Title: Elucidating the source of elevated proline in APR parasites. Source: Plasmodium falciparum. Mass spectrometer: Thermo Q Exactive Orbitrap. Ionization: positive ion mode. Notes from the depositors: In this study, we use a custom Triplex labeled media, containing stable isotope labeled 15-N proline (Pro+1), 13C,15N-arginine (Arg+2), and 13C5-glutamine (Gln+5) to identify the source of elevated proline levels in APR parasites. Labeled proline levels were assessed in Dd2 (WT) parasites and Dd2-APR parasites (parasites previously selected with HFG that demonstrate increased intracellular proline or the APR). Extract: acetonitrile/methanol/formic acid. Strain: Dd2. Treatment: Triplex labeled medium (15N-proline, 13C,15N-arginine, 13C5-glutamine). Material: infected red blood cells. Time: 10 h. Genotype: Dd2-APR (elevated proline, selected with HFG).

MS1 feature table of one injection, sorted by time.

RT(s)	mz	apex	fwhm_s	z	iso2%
325	82.279	2.7e5	5	-	-
325	762.506	1.9e5	5	1	-
326	726.540	7.2e5	6	1	-
326	770.566	6.7e5	6	1	19
326	599.504	2.4e5	5	-	-
326	752.523	1.9e5	4	1	-
326	140.107	6.3e5	20	-	-
326	89.507	3.3e5	2	-	-
326	110.522	2.3e5	2	-	-
326	214.173	2.9e5	2	1	-
327	702.544	8.8e5	4	1	-
327	91.054	4.5e5	1	-	-
327	326.379	3.8e5	8	-	-
327	700.528	3.6e5	4	-	-
327	214.101	2.7e5	3	-	-
327	214.126	2.3e5	3	-	-
327	360.539	1.6e5	2	-	-
327	82.727	3.2e5	2	-	-
327	214.169	2.2e5	2	-	-
327	82.951	2.6e5	2	-	-
327	605.551	4.8e5	5	1	12
328	172.957	6.2e5	2	-	-
328	603.536	5.2e5	4	1	-
328	111.020	5.2e5	1	-	-
328	89.507	4.2e5	1	-	-
328	110.522	3.5e5	1	-	-
328	384.115	3.5e5	15	-	-
328	112.018	2.6e5	2	-	-
328	82.503	2.4e5	4	-	-
328	174.954	1.8e5	1	-	-
328	82.838	1.7e5	3	-	-
328	205.018	1.9e5	1	-	-
328	601.520	3.0e5	3	1	-
328	90.089	2.3e5	5	-	-
328	732.555	1.1e6	5	1	-
328	263.074	8.4e5	10	-	-
328	332.488	7.2e5	1	-	-
328	730.539	5.5e5	6	1	-
329	83.061	5.2e5	1	-	-
329	91.052	4.3e5	1	-	-
329	332.176	1.0e6	2	-	-
329	77.038	7.8e5	4	-	-
329	728.523	3.2e5	4	-	-
329	363.373	1.8e5	5	-	-
329	734.561	1.6e5	3	-	-
330	332.273	6.2e5	2	-	-
330	79.948	3.7e5	5	-	-
330	79.836	9.0e5	5	-	-
330	575.504	6.0e5	4	1	-
330	329.412	5.4e5	3	-	-
330	79.612	4.5e5	5	-	-
330	346.347	4.3e5	5	1	-
330	298.347	4.0e5	6	1	-
330	134.096	3.0e5	2	-	-
330	79.835	2.9e5	5	-	-
330	366.293	2.9e5	4	-	-
330	712.491	2.1e5	4	-	-
330	79.724	2.0e5	4	-	-
330	706.533	1.6e5	3	-	-
331	702.507	4.0e5	4	-	-
331	103.956	2.5e5	2	-	-
331	704.523	9.4e5	5	1	-
331	91.052	9.3e5	4	-	-
331	240.269	7.0e5	4	-	-
331	328.916	3.7e5	2	-	-
331	109.023	2.2e5	1	-	-
331	186.981	2.1e5	6	-	-
331	154.990	1.1e6	3	-	-
331	172.957	7.9e5	3	-	-
331	335.295	6.4e5	3	-	-
331	111.020	5.3e5	2	-	-
331	89.507	4.9e5	3	-	-
331	134.096	4.7e5	5	-	-
331	333.403	4.1e5	3	-	-
331	305.900	4.0e5	2	-	-
331	287.889	3.0e5	2	-	-
331	174.954	3.0e5	1	-	-
331	121.966	2.9e5	2	-	-
331	97.969	2.7e5	3	-	-
331	183.989	2.6e5	4	-	-
331	131.930	2.6e5	2	-	-
331	214.124	2.5e5	16	-	-
331	318.887	1.9e5	2	-	-
331	131.974	1.7e5	1	-	-
331	77.999	1.6e5	1	-	-
331	336.309	1.6e5	4	-	-
331	83.332	4.6e5	5	-	-
331	180.990	2.7e5	3	-	-
331	700.492	2.2e5	2	-	-
331	79.388	1.5e5	4	-	-
332	335.289	4.9e5	5	-	-
332	92.057	2.4e5	5	-	-
332	329.404	5.4e5	5	-	-
332	318.316	2.5e5	5	-	-
332	335.095	2.5e5	2	-	-
332	216.097	1.8e5	3	-	-
332	330.398	1.6e5	4	-	-
332	688.492	4.8e5	5	1	-
332	686.476	2.5e5	3	-	-
332	399.251	1.9e5	2	-	-
